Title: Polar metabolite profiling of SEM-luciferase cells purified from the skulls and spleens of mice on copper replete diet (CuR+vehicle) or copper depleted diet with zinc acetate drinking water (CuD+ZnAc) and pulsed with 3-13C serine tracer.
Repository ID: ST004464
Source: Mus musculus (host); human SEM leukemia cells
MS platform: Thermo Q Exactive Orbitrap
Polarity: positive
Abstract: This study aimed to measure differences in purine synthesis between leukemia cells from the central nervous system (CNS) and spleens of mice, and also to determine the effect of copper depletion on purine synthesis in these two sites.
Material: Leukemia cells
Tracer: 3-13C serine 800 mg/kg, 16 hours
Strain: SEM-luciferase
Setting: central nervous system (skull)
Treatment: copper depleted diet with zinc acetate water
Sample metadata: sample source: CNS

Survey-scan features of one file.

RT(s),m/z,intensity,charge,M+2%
487,273.010,2.1e6,-,-
487,832.589,1.6e6,-,-
488,123.055,1.4e7,1,-
488,751.063,6.8e6,1,32
488,523.014,5.8e6,1,21
488,789.099,4.9e6,1,15
488,773.045,4.8e6,1,26
488,108.011,4.8e6,-,-
488,582.557,4.7e6,2,-
488,143.048,3.8e6,-,-
488,914.117,3.5e6,1,24
488,770.081,1.8e6,2,-
489,126.021,4.8e8,1,4
489,251.030,8.5e7,1,9
489,501.036,3.2e7,1,18
489,376.032,2.0e7,1,14
489,626.046,1.6e7,1,23
489,167.048,1.1e7,1,6
489,148.003,7.7e6,-,-
489,101.070,4.0e6,-,-
489,520.050,4.0e6,2,-
489,645.064,3.4e6,2,-
489,518.059,3.3e6,1,-
489,707.572,3.0e6,1,-
489,147.082,2.9e6,-,-
489,876.081,2.8e6,1,35
489,149.080,2.5e6,-,-
489,449.025,1.9e6,-,-
489,127.018,1.7e6,-,-
489,147.081,1.5e6,-,-
491,104.107,2.3e7,-,-
491,552.049,4.6e6,1,17
491,127.021,3.4e6,-,-
492,126.017,2.8e6,-,-
492,146.980,1.4e6,-,-
492,130.044,1.4e6,-,-
494,104.107,3.7e7,-,-
494,147.070,2.3e6,-,-
495,148.073,2.8e6,-,-
496,148.003,7.6e6,1,-
496,133.060,7.3e6,-,-
496,204.042,2.2e6,-,-
496,130.045,1.4e6,-,-
497,147.076,3.6e8,1,-
497,148.079,2.0e7,-,-
497,84.044,1.5e7,-,-
497,144.982,2.9e6,-,-
497,190.118,1.5e6,-,-
499,194.065,2.4e6,-,-
501,473.090,1.3e7,1,3
501,368.063,2.3e6,-,-
502,177.039,9.6e6,1,-
502,335.068,7.1e6,-,-
502,361.040,2.8e6,1,-
502,361.166,1.8e6,1,-
504,104.106,1.4e8,-,-
504,141.018,1.9e6,-,-
504,83.060,1.5e6,-,-
504,217.079,1.4e6,-,-
505,158.153,1.6e6,-,-
507,333.072,1.6e8,1,2
507,116.034,3.2e6,-,-
508,133.060,4.9e7,1,1
508,123.055,6.2e6,-,-
508,134.044,4.2e6,-,-
508,87.055,3.9e6,1,-
508,537.007,2.1e6,-,-
508,88.039,2.0e6,-,-
509,104.070,1.9e6,-,-
509,76.039,1.8e6,-,-
509,177.086,1.6e6,-,-
510,102.127,6.5e6,1,-
510,326.094,2.1e6,1,-
511,293.088,2.5e7,1,2
511,346.004,2.1e6,1,-
512,252.102,2.5e6,-,-
513,104.106,2.7e8,1,-
513,84.044,4.0e7,-,-
513,355.051,5.3e6,1,-
513,491.069,2.0e6,1,-
515,148.053,7.3e6,-,-
515,227.111,4.4e6,-,-
515,148.051,3.3e6,-,-
515,273.067,2.4e6,-,-
515,507.044,2.1e6,-,-
516,440.056,2.5e6,1,20
516,130.053,1.6e6,-,-
517,148.060,1.2e9,1,1
517,315.068,1.0e7,1,6
517,154.073,2.8e6,-,-
517,85.047,2.6e6,-,-
517,331.056,1.6e6,-,-
518,130.049,2.4e8,1,1
518,102.054,4.0e7,1,-
518,171.076,8.9e6,-,-
518,90.055,4.9e6,-,-
519,462.094,1.8e7,1,15
519,76.039,9.4e6,-,-
519,148.054,8.3e6,-,-
519,478.069,7.2e6,1,-
519,149.057,5.3e6,-,-
519,331.031,3.8e6,-,-
519,148.068,3.5e6,-,-
519,337.035,1.9e6,-,-
520,315.055,3.1e7,1,14
520,131.033,2.6e6,-,-
521,159.076,8.4e6,-,-
521,520.082,1.6e6,1,-
523,498.103,1.4e7,1,13
523,184.081,7.3e6,-,-
523,185.070,4.5e6,-,-
523,514.077,3.8e6,1,-
523,184.084,2.8e6,-,-
523,184.061,2.7e6,-,-
523,222.026,2.1e6,-,-
523,681.165,2.0e6,1,32
524,184.064,7.4e6,-,-
524,103.058,2.2e6,-,-
524,184.141,1.9e6,-,-
525,516.119,3.5e6,1,-
525,530.089,2.4e6,-,-
525,389.102,2.2e6,-,-
525,104.110,1.6e6,-,-
526,184.072,1.2e9,1,1
526,367.120,8.9e7,1,2
526,206.053,1.6e7,-,-
526,124.999,5.4e6,-,-
526,387.120,3.0e6,-,-
526,242.122,2.3e6,-,-
526,421.088,2.1e6,-,-
527,216.060,4.5e7,1,1
527,399.107,9.8e6,1,-
527,106.049,6.9e6,1,-
528,262.043,7.3e6,-,-
528,238.040,4.3e6,-,-
528,198.052,3.5e6,-,-
528,431.093,2.4e6,1,-
528,184.086,1.6e6,-,-
528,548.108,1.5e6,-,-
529,134.044,2.2e7,-,-
532,399.122,2.6e7,1,5
532,162.075,1.6e7,1,-
532,139.122,6.8e6,-,-
532,144.065,5.7e6,1,-
532,116.070,5.4e6,-,-
532,720.092,3.1e6,1,20
532,83.060,1.5e6,-,-
533,113.070,7.0e6,-,-
533,88.039,4.5e6,-,-
533,116.034,2.2e6,-,-
533,710.084,2.1e6,1,-
533,114.054,1.6e6,-,-
534,198.084,3.8e6,1,-
534,115.086,2.3e6,-,-
534,177.099,2.1e6,-,-
534,70.065,1.5e6,-,-
535,176.102,1.7e8,1,1
535,159.076,1.4e8,1,1
535,134.044,3.2e7,1,1
535,274.061,2.2e6,-,-
536,688.101,2.3e7,1,14
536,680.131,2.4e6,1,-
536,630.049,1.9e6,1,-
536,837.118,1.5e6,1,32
539,345.993,1.7e6,-,-
540,118.086,1.0e7,-,-
541,505.039,3.8e8,1,8
541,527.017,1.3e7,1,9
541,306.063,3.1e6,1,-
541,419.059,1.5e6,-,-
542,298.085,7.1e6,1,6
544,102.127,6.7e6,-,-
544,74.096,4.2e6,-,-
546,173.020,2.0e7,1,-
546,354.995,6.7e6,1,57
546,98.984,6.0e6,-,-
546,140.010,3.7e6,-,-
546,195.002,2.9e6,-,-
546,358.990,2.4e6,-,-
546,448.022,2.1e6,1,-
546,336.126,1.9e6,-,-
548,315.068,6.9e6,1,-
551,118.086,1.3e7,-,-
551,250.086,2.9e6,1,-
551,308.052,2.5e6,1,-
551,112.050,2.3e6,-,-
552,489.085,3.3e7,1,4
552,431.047,5.9e6,1,-
552,349.999,2.6e6,-,-
555,339.054,1.4e7,1,2
555,136.061,6.6e6,-,-
556,184.065,2.6e6,-,-
556,347.009,2.0e6,1,-
557,104.107,4.4e7,-,-
557,325.029,2.2e7,1,2
557,293.088,2.2e7,-,-
557,348.054,4.7e6,1,-
557,752.040,3.1e6,1,8
557,100.112,1.7e6,-,-
557,97.028,1.6e6,-,-
